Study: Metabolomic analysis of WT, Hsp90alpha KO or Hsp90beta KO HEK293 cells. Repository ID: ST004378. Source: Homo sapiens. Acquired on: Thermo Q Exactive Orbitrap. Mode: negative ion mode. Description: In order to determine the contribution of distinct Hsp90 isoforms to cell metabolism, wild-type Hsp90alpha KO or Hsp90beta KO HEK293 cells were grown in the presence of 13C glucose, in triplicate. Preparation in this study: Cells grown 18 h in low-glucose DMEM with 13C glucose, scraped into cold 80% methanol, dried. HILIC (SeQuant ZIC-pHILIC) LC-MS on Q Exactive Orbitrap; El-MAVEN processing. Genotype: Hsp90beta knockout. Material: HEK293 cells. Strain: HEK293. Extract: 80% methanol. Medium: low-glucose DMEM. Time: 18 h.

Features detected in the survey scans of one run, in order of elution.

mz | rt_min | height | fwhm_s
80.273 | 11.39 | 8.4e4 | 9
128.039 | 11.39 | 8.3e4 | 14
126.056 | 11.39 | 7.9e4 | 13
461.115 | 11.39 | 7.7e4 | 13
244.014 | 11.39 | 7.6e4 | 12
155.010 | 11.39 | 7.2e4 | 18
157.061 | 11.39 | 6.2e4 | 14
229.083 | 11.41 | 3.5e5 | 14
146.091 | 11.41 | 2.9e5 | 6
363.098 | 11.41 | 2.0e5 | 12
291.027 | 11.41 | 1.3e5 | 370
140.046 | 11.41 | 5.1e4 | 21
113.989 | 11.41 | 4.4e4 | 37
177.036 | 11.41 | 4.0e4 | 12
135.040 | 11.43 | 2.8e5 | 4
166.018 | 11.43 | 1.8e5 | 13
206.077 | 11.43 | 1.2e5 | 13
245.971 | 11.43 | 9.6e4 | 9
302.055 | 11.43 | 7.9e4 | 11
169.050 | 11.43 | 6.0e4 | 5
162.982 | 11.43 | 5.6e4 | 9
128.072 | 11.43 | 4.8e4 | 14
245.078 | 11.45 | 2.2e5 | 13
206.001 | 11.45 | 1.2e5 | 18
337.063 | 11.45 | 1.1e5 | 9
166.026 | 11.45 | 1.0e5 | 6
196.028 | 11.45 | 8.8e4 | 9
192.034 | 11.45 | 6.3e4 | 9
202.072 | 11.45 | 6.2e4 | 18
87.045 | 11.45 | 6.0e4 | 28
128.045 | 11.45 | 6.0e4 | 13
149.024 | 11.45 | 5.0e4 | 9
115.076 | 11.47 | 1.1e5 | 56
212.075 | 11.47 | 7.6e4 | 7
162.418 | 11.47 | 7.5e4 | 5
171.078 | 11.47 | 7.3e4 | 7
94.030 | 11.47 | 6.3e4 | 36
469.126 | 11.47 | 5.4e4 | 11
129.032 | 11.47 | 5.4e4 | 13
118.041 | 11.47 | 5.2e4 | 8
